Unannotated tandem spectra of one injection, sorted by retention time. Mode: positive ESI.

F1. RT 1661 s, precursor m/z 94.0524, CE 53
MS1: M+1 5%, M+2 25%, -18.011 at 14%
m/z = 50.2263 rel = 9999; m/z = 58.4412 rel = 8905; m/z = 66.6493 rel = 9931

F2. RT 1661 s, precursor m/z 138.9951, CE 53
m/z = 51.6349 rel = 7260; m/z = 57.1912 rel = 8007; m/z = 57.8813 rel = 8402
m/z = 66.9474 rel = 9730; m/z = 89.4102 rel = 9745; m/z = 95.0641 rel = 9999

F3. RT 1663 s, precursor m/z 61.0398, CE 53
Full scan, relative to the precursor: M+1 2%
m/z = 54.9232 rel = 107; m/z = 56.6481 rel = 141; m/z = 57.7590 rel = 118
m/z = 61.0401 rel = 9999

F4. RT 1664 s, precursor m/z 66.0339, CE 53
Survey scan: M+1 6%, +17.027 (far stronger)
m/z = 51.3503 rel = 467; m/z = 52.7617 rel = 450; m/z = 52.8656 rel = 456
m/z = 53.6533 rel = 509; m/z = 63.9208 rel = 511; m/z = 66.0342 rel = 9999

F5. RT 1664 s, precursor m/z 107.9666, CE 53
m/z = 51.3489 rel = 8485; m/z = 56.9269 rel = 8080; m/z = 59.9419 rel = 8212
m/z = 59.9614 rel = 9960; m/z = 63.5930 rel = 9335; m/z = 67.5461 rel = 9999

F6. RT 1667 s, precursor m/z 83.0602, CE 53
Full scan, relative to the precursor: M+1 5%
m/z = 56.0500 rel = 9999

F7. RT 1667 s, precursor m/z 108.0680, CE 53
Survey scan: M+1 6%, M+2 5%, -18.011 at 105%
m/z = 50.0928 rel = 6694; m/z = 62.0158 rel = 8749; m/z = 86.8387 rel = 9999
m/z = 105.7792 rel = 7802

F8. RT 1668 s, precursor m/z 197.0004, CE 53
m/z = 65.3051 rel = 5971; m/z = 72.9375 rel = 9999; m/z = 74.2872 rel = 6015
m/z = 95.0401 rel = 7031; m/z = 97.0426 rel = 5263; m/z = 98.7697 rel = 6025
m/z = 124.5703 rel = 6806; m/z = 132.5470 rel = 5834; m/z = 158.6681 rel = 6469
m/z = 176.3683 rel = 5815

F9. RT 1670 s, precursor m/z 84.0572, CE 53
m/z = 55.0122 rel = 7193; m/z = 56.0500 rel = 9999

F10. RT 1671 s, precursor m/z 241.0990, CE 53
m/z = 71.9293 rel = 3935; m/z = 88.1250 rel = 4162; m/z = 127.0127 rel = 7529
m/z = 128.0164 rel = 9999; m/z = 197.1670 rel = 4606; m/z = 198.0293 rel = 4860

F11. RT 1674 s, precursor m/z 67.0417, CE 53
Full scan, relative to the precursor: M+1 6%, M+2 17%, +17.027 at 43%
m/z = 61.0761 rel = 9372; m/z = 67.0421 rel = 9999

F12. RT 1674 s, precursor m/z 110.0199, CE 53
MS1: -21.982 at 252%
m/z = 50.2704 rel = 7763; m/z = 52.7462 rel = 7632; m/z = 53.2991 rel = 7180
m/z = 54.8580 rel = 9999; m/z = 62.8614 rel = 8570; m/z = 63.0898 rel = 7481
m/z = 69.6472 rel = 7534; m/z = 91.9492 rel = 8268

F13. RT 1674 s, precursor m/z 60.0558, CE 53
m/z = 60.0449 rel = 9999; m/z = 60.0561 rel = 7421; m/z = 60.0812 rel = 2658

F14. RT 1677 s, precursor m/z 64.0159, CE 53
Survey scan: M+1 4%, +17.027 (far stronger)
m/z = 54.0203 rel = 4157; m/z = 54.3356 rel = 4116; m/z = 55.0945 rel = 4091
m/z = 55.5317 rel = 3659; m/z = 60.8605 rel = 4006; m/z = 64.0185 rel = 9999

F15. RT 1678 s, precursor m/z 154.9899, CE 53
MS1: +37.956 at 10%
m/z = 111.0923 rel = 9999

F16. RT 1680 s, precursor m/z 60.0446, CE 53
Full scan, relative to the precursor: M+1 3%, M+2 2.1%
m/z = 60.0448 rel = 9999; m/z = 60.0561 rel = 5405; m/z = 60.0812 rel = 1891

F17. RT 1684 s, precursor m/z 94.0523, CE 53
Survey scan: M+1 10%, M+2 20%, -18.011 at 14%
m/z = 50.4329 rel = 8031; m/z = 61.7426 rel = 9999; m/z = 65.3201 rel = 9062
m/z = 65.3791 rel = 7992; m/z = 66.3237 rel = 8988; m/z = 80.4647 rel = 9433

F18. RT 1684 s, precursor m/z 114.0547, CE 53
m/z = 63.9415 rel = 3208; m/z = 66.9445 rel = 3557; m/z = 114.0553 rel = 9999

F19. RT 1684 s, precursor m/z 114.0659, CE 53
m/z = 61.7435 rel = 4147; m/z = 82.8334 rel = 3597; m/z = 90.3575 rel = 5057
m/z = 92.1328 rel = 4354; m/z = 107.4309 rel = 4480; m/z = 114.0663 rel = 9999

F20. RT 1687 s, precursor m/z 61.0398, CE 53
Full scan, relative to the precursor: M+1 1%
m/z = 61.0401 rel = 9999

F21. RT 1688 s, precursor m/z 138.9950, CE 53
m/z = 52.6535 rel = 7333; m/z = 54.5140 rel = 7148; m/z = 60.9572 rel = 8197
m/z = 65.2220 rel = 7553; m/z = 66.4400 rel = 7895; m/z = 79.7898 rel = 9999
m/z = 104.6716 rel = 9125

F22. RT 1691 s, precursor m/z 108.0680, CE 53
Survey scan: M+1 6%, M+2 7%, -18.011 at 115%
m/z = 50.5636 rel = 7978; m/z = 62.2853 rel = 9916; m/z = 74.9683 rel = 9633
m/z = 83.2893 rel = 9970; m/z = 91.1749 rel = 9999

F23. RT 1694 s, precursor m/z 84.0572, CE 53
m/z = 56.0499 rel = 9999; m/z = 73.9303 rel = 4141

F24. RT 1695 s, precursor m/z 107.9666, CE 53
m/z = 57.1347 rel = 8035; m/z = 60.1600 rel = 9644; m/z = 60.3249 rel = 7832
m/z = 62.9629 rel = 9377; m/z = 71.3945 rel = 9999; m/z = 79.1326 rel = 9357

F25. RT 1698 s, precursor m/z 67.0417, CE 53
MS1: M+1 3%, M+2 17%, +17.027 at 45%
m/z = 53.6009 rel = 9999; m/z = 56.7215 rel = 9624; m/z = 59.0555 rel = 8528

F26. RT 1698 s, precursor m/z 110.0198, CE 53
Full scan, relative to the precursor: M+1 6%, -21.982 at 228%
m/z = 58.3774 rel = 9482; m/z = 69.3909 rel = 9466; m/z = 70.7770 rel = 9999
m/z = 73.9679 rel = 9392; m/z = 92.1302 rel = 9712

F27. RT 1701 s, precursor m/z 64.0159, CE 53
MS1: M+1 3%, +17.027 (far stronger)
m/z = 56.7660 rel = 4814; m/z = 58.7320 rel = 5683; m/z = 64.0187 rel = 9999

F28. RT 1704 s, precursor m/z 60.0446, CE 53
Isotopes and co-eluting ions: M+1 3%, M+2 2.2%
m/z = 60.0448 rel = 9999; m/z = 60.0561 rel = 2951; m/z = 60.0812 rel = 1553

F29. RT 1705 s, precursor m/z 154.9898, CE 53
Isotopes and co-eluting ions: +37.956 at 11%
m/z = 81.0532 rel = 9516; m/z = 95.8042 rel = 8935; m/z = 108.0200 rel = 9999
m/z = 132.2597 rel = 9877

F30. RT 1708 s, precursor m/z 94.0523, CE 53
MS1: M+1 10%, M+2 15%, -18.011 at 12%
m/z = 54.0343 rel = 9999; m/z = 54.0414 rel = 7153; m/z = 74.1003 rel = 6098

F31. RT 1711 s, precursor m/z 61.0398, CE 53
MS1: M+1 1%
m/z = 51.9522 rel = 67; m/z = 61.0401 rel = 9999

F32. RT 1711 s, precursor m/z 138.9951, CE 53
m/z = 51.3465 rel = 9037; m/z = 54.3973 rel = 6645; m/z = 70.0732 rel = 8437
m/z = 129.4879 rel = 9652; m/z = 129.9210 rel = 9999

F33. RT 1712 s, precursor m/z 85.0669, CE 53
m/z = 50.9568 rel = 8134; m/z = 56.6570 rel = 9999; m/z = 58.0214 rel = 8359
m/z = 69.8643 rel = 8944

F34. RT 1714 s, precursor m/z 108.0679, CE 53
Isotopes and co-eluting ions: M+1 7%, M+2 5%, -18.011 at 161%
m/z = 54.1127 rel = 9032; m/z = 55.7842 rel = 8466; m/z = 57.6216 rel = 9140
m/z = 62.4177 rel = 8461; m/z = 64.2736 rel = 8764; m/z = 88.7754 rel = 9276
m/z = 99.6062 rel = 9999

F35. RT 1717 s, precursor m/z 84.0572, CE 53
m/z = 54.5002 rel = 1739; m/z = 56.0500 rel = 9999; m/z = 60.5762 rel = 2086
m/z = 61.5554 rel = 2025; m/z = 64.1905 rel = 2660

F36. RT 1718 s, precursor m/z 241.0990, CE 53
m/z = 55.0127 rel = 4777; m/z = 71.9295 rel = 6445; m/z = 127.0128 rel = 9999
m/z = 128.0164 rel = 6796

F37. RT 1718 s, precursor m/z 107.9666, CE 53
m/z = 50.9637 rel = 9706; m/z = 50.9992 rel = 9999

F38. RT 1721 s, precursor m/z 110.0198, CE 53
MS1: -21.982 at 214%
m/z = 57.3380 rel = 9979; m/z = 58.2858 rel = 9599; m/z = 62.4761 rel = 9125
m/z = 66.1854 rel = 9452; m/z = 79.7716 rel = 9311; m/z = 89.9745 rel = 9657
m/z = 100.6697 rel = 9940; m/z = 107.6848 rel = 9999

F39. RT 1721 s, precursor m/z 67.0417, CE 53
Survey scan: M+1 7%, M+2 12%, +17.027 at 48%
m/z = 51.7838 rel = 8270; m/z = 52.1887 rel = 8921; m/z = 56.5460 rel = 9999

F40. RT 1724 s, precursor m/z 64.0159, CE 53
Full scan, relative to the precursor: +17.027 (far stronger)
m/z = 53.3002 rel = 8578; m/z = 53.9572 rel = 9335; m/z = 54.9892 rel = 9999
m/z = 58.5932 rel = 8822; m/z = 58.9397 rel = 8471; m/z = 59.7950 rel = 7939

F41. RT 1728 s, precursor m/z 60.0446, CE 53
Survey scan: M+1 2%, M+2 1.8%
m/z = 60.0448 rel = 9999; m/z = 60.0560 rel = 1941; m/z = 60.0812 rel = 1238

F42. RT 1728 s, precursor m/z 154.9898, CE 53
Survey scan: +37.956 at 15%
m/z = 55.5700 rel = 8407; m/z = 61.3520 rel = 7353; m/z = 88.8090 rel = 9672
m/z = 101.3610 rel = 8925; m/z = 120.2735 rel = 8940; m/z = 134.8178 rel = 9999
m/z = 140.7303 rel = 8105

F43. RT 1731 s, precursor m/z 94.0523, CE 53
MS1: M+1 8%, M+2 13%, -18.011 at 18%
m/z = 54.0343 rel = 9999; m/z = 58.4790 rel = 6536; m/z = 65.8019 rel = 6748
m/z = 71.1069 rel = 7001; m/z = 71.1337 rel = 7697; m/z = 76.4624 rel = 7526
m/z = 91.9519 rel = 8222

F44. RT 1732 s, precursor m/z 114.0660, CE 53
m/z = 68.0497 rel = 4542; m/z = 91.9498 rel = 7349; m/z = 114.0666 rel = 9999

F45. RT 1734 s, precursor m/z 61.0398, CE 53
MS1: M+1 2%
m/z = 56.9483 rel = 69; m/z = 61.0401 rel = 9999

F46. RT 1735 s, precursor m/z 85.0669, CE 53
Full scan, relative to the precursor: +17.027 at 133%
m/z = 55.3391 rel = 9999; m/z = 59.7814 rel = 9091

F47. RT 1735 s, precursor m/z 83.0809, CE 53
m/z = 55.3860 rel = 9067; m/z = 57.4774 rel = 9383; m/z = 59.4800 rel = 9999

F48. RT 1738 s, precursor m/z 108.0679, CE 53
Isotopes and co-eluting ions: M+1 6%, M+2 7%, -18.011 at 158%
m/z = 55.0179 rel = 8896; m/z = 58.6000 rel = 8119; m/z = 62.6063 rel = 8573
m/z = 65.5093 rel = 8559; m/z = 68.1357 rel = 9296; m/z = 80.2129 rel = 9149
m/z = 83.8037 rel = 9877; m/z = 94.6431 rel = 9999; m/z = 96.3768 rel = 9667

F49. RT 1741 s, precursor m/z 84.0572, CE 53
m/z = 56.0500 rel = 9999; m/z = 62.0809 rel = 3432

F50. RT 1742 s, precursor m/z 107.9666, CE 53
m/z = 59.2055 rel = 8813; m/z = 66.1077 rel = 8954; m/z = 71.8517 rel = 8236
m/z = 72.1130 rel = 8378; m/z = 75.7242 rel = 9999

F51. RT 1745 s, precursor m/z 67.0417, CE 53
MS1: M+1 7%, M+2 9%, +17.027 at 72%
m/z = 53.5644 rel = 9999

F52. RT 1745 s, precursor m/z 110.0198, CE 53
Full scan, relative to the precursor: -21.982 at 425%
m/z = 56.5475 rel = 9436; m/z = 65.5967 rel = 9334; m/z = 88.0890 rel = 9999

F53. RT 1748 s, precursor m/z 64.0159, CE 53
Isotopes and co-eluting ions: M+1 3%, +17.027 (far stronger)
m/z = 51.8010 rel = 4824; m/z = 52.3460 rel = 6020; m/z = 58.9108 rel = 6118
m/z = 64.0186 rel = 9999

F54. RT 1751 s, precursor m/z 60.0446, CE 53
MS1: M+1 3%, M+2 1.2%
m/z = 60.0448 rel = 9999; m/z = 60.0561 rel = 1362; m/z = 60.0812 rel = 1102

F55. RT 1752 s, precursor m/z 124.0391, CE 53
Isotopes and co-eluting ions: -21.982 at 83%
m/z = 91.9524 rel = 3640; m/z = 124.0397 rel = 9999

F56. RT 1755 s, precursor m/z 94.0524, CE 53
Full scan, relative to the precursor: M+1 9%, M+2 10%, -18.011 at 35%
m/z = 53.4380 rel = 9999; m/z = 54.0342 rel = 9741; m/z = 69.5008 rel = 7702
m/z = 83.7615 rel = 7714; m/z = 86.9760 rel = 8110

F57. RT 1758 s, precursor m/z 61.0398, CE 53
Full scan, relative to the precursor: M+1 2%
m/z = 61.0401 rel = 9999

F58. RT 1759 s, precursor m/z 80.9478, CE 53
m/z = 53.9980 rel = 1479; m/z = 54.0344 rel = 9999

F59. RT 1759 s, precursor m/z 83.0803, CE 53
m/z = 57.0704 rel = 7088; m/z = 59.4148 rel = 4628; m/z = 74.0966 rel = 9999
m/z = 81.4900 rel = 5592

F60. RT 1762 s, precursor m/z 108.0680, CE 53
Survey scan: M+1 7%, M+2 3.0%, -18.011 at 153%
m/z = 51.5713 rel = 8691; m/z = 64.6594 rel = 8471; m/z = 77.3029 rel = 8691
m/z = 83.1346 rel = 9618; m/z = 83.8086 rel = 8466; m/z = 90.3309 rel = 8681
m/z = 97.5485 rel = 9999

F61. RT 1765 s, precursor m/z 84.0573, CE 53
m/z = 56.0499 rel = 9999; m/z = 75.8941 rel = 3384

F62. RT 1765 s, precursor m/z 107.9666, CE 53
m/z = 66.3881 rel = 9867; m/z = 69.9603 rel = 9999

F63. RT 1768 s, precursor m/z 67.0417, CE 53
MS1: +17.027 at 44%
m/z = 60.6193 rel = 9999

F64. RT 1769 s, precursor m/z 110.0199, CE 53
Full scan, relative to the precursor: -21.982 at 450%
m/z = 52.7486 rel = 5214; m/z = 82.8120 rel = 7040; m/z = 91.9494 rel = 9999
m/z = 92.0079 rel = 6293

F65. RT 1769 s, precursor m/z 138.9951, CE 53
m/z = 57.0331 rel = 8017; m/z = 107.9343 rel = 9706; m/z = 113.8452 rel = 9999
m/z = 121.0400 rel = 9682

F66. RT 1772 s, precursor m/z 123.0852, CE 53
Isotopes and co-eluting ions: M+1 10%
m/z = 68.0578 rel = 1070; m/z = 80.0496 rel = 1661; m/z = 95.0604 rel = 767
m/z = 95.0686 rel = 997; m/z = 96.0744 rel = 817; m/z = 123.0858 rel = 9999

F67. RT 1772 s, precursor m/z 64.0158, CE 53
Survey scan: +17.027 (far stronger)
m/z = 55.2795 rel = 9999; m/z = 56.2884 rel = 8373

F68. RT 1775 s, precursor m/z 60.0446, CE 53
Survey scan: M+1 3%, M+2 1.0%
m/z = 52.9103 rel = 53; m/z = 56.0743 rel = 65; m/z = 60.0448 rel = 9999

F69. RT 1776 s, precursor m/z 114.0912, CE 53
m/z = 114.0662 rel = 9877; m/z = 114.0915 rel = 9999

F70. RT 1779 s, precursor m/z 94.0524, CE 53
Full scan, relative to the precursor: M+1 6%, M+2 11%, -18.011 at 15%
m/z = 52.8995 rel = 6324; m/z = 54.0343 rel = 9999; m/z = 91.0034 rel = 7970

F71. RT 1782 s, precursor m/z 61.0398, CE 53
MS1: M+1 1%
m/z = 51.3441 rel = 101; m/z = 52.1827 rel = 100; m/z = 58.0108 rel = 122
m/z = 61.0401 rel = 9999

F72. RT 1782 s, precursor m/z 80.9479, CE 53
m/z = 53.9979 rel = 1415; m/z = 54.0343 rel = 9999; m/z = 56.0727 rel = 435
m/z = 72.0979 rel = 404

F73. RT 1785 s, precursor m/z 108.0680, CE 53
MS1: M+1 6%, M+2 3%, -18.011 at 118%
m/z = 53.3087 rel = 8266; m/z = 54.9384 rel = 8920; m/z = 56.0809 rel = 8764
m/z = 64.6782 rel = 9999; m/z = 76.3034 rel = 8427; m/z = 85.6372 rel = 8139
m/z = 95.9194 rel = 9550

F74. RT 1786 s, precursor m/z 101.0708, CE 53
m/z = 57.0937 rel = 471; m/z = 60.0448 rel = 9999; m/z = 61.1203 rel = 487
m/z = 70.4860 rel = 526; m/z = 71.5976 rel = 635; m/z = 72.3419 rel = 564
m/z = 81.6267 rel = 574; m/z = 94.3191 rel = 705

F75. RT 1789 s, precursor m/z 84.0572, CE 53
m/z = 56.0499 rel = 9999; m/z = 56.6243 rel = 4715; m/z = 66.6975 rel = 5373
m/z = 70.8759 rel = 7059; m/z = 72.3821 rel = 5703; m/z = 81.5554 rel = 6332

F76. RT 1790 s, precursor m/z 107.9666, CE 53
m/z = 50.9202 rel = 8556; m/z = 52.4052 rel = 9999; m/z = 58.1513 rel = 7921
m/z = 58.5270 rel = 8700; m/z = 63.9062 rel = 9754; m/z = 67.4619 rel = 8852
m/z = 88.2532 rel = 8657

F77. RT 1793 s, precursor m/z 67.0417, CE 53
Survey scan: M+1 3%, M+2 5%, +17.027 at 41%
m/z = 50.7830 rel = 7675; m/z = 50.9293 rel = 8421; m/z = 60.5701 rel = 9999
m/z = 62.2046 rel = 8910; m/z = 67.0418 rel = 8773

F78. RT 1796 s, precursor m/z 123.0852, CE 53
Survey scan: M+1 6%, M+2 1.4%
m/z = 56.0746 rel = 598; m/z = 58.0203 rel = 604; m/z = 68.0578 rel = 558
m/z = 80.0497 rel = 1716; m/z = 95.0687 rel = 1222; m/z = 96.0748 rel = 1293
m/z = 101.8571 rel = 669; m/z = 111.1129 rel = 613; m/z = 123.0858 rel = 9999

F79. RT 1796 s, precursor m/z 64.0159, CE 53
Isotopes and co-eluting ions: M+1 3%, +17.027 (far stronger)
m/z = 53.3487 rel = 9999

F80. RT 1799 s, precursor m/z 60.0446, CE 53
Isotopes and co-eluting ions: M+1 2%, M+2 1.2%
m/z = 55.7701 rel = 124; m/z = 60.0448 rel = 9999

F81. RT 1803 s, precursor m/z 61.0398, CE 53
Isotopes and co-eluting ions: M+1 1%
m/z = 56.5709 rel = 184; m/z = 59.0064 rel = 192; m/z = 61.0401 rel = 9999

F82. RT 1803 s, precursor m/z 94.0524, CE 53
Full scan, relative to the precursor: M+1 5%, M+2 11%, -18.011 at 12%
m/z = 50.5296 rel = 7629; m/z = 52.7687 rel = 7060; m/z = 53.5172 rel = 9999
m/z = 54.0342 rel = 8044; m/z = 58.8158 rel = 8114; m/z = 59.6025 rel = 7431

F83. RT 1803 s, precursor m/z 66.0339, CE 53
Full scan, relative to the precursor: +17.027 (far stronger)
m/z = 57.3223 rel = 964; m/z = 66.0341 rel = 9999

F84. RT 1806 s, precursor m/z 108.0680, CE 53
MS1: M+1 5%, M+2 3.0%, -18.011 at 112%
m/z = 51.3196 rel = 7426; m/z = 56.5540 rel = 9999; m/z = 60.4906 rel = 7753
m/z = 72.9255 rel = 7133; m/z = 77.2280 rel = 9018; m/z = 105.6254 rel = 8739

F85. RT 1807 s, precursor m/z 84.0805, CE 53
m/z = 56.0499 rel = 9999; m/z = 84.0812 rel = 6427

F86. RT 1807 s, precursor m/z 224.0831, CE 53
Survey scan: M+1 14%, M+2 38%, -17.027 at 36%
m/z = 56.9426 rel = 6176; m/z = 72.9373 rel = 7885; m/z = 83.9026 rel = 1395
m/z = 90.9482 rel = 1505; m/z = 113.9642 rel = 4087; m/z = 125.0157 rel = 9999
m/z = 131.9747 rel = 2751; m/z = 185.1385 rel = 1369

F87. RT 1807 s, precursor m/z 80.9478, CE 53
m/z = 52.0190 rel = 317; m/z = 53.9979 rel = 1587; m/z = 54.0343 rel = 9999

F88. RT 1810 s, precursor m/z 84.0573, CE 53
m/z = 52.9424 rel = 3240; m/z = 56.0500 rel = 9999

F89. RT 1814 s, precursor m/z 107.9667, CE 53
m/z = 59.4969 rel = 9622; m/z = 67.7307 rel = 8092; m/z = 84.0598 rel = 8492
m/z = 96.0814 rel = 9999

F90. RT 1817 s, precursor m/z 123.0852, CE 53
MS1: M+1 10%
m/z = 58.9290 rel = 556; m/z = 68.0576 rel = 751; m/z = 79.8854 rel = 610
m/z = 80.0497 rel = 1313; m/z = 95.0683 rel = 1827; m/z = 96.0449 rel = 864
m/z = 96.0747 rel = 767; m/z = 123.0859 rel = 9999

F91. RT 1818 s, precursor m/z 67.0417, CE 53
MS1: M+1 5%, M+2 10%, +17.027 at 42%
m/z = 51.5198 rel = 8194; m/z = 57.2070 rel = 8597; m/z = 59.1734 rel = 9999
m/z = 60.8127 rel = 9798

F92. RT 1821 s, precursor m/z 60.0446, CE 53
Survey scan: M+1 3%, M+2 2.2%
m/z = 60.0448 rel = 9999; m/z = 60.0812 rel = 2780

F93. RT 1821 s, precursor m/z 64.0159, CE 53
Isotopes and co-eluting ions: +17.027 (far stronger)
m/z = 55.8324 rel = 7538; m/z = 56.8219 rel = 8686; m/z = 57.3943 rel = 8066
m/z = 64.0189 rel = 9999

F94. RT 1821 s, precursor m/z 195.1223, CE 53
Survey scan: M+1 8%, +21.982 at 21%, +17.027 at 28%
m/z = 62.2638 rel = 7616; m/z = 65.5735 rel = 6987; m/z = 67.8703 rel = 7704
m/z = 78.9467 rel = 7802; m/z = 90.6390 rel = 8329; m/z = 93.8353 rel = 8954
m/z = 103.5431 rel = 8764; m/z = 123.6579 rel = 8656; m/z = 127.7401 rel = 8080
m/z = 174.3412 rel = 9999

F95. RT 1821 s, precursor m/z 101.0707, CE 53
m/z = 58.0292 rel = 1786; m/z = 60.0449 rel = 9999; m/z = 61.0399 rel = 966

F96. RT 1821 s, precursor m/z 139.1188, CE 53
m/z = 56.4976 rel = 8090; m/z = 58.0360 rel = 8817; m/z = 59.9640 rel = 9999
m/z = 62.2722 rel = 8046; m/z = 62.6647 rel = 8695; m/z = 64.3700 rel = 7631
m/z = 80.0882 rel = 9418; m/z = 95.6914 rel = 9477

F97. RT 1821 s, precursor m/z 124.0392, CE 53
m/z = 75.9885 rel = 5546; m/z = 77.0917 rel = 7514; m/z = 124.0398 rel = 9999

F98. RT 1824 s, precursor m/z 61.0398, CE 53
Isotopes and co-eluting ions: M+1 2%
m/z = 52.2291 rel = 182; m/z = 61.0401 rel = 9999

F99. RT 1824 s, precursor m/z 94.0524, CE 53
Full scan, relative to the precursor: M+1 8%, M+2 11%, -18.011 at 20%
m/z = 54.0344 rel = 9999; m/z = 56.0214 rel = 7575; m/z = 56.3853 rel = 7312
m/z = 61.4936 rel = 6652; m/z = 65.8019 rel = 7373

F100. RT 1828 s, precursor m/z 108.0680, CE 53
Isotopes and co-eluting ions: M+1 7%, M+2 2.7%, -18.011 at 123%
m/z = 57.1806 rel = 7748; m/z = 59.1739 rel = 7929; m/z = 63.9884 rel = 8676
m/z = 70.3236 rel = 8183; m/z = 72.0557 rel = 9906; m/z = 75.5742 rel = 8227
m/z = 77.8315 rel = 7719; m/z = 91.9516 rel = 9999

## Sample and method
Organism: Rattus norvegicus
Instrument: Thermo Q Exactive Orbitrap
This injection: treatment: fluoxetine; dose: 15 mg/kg/day; time: 3 weeks treatment; health: control (group housed); material: serum; group: Control
Dataset: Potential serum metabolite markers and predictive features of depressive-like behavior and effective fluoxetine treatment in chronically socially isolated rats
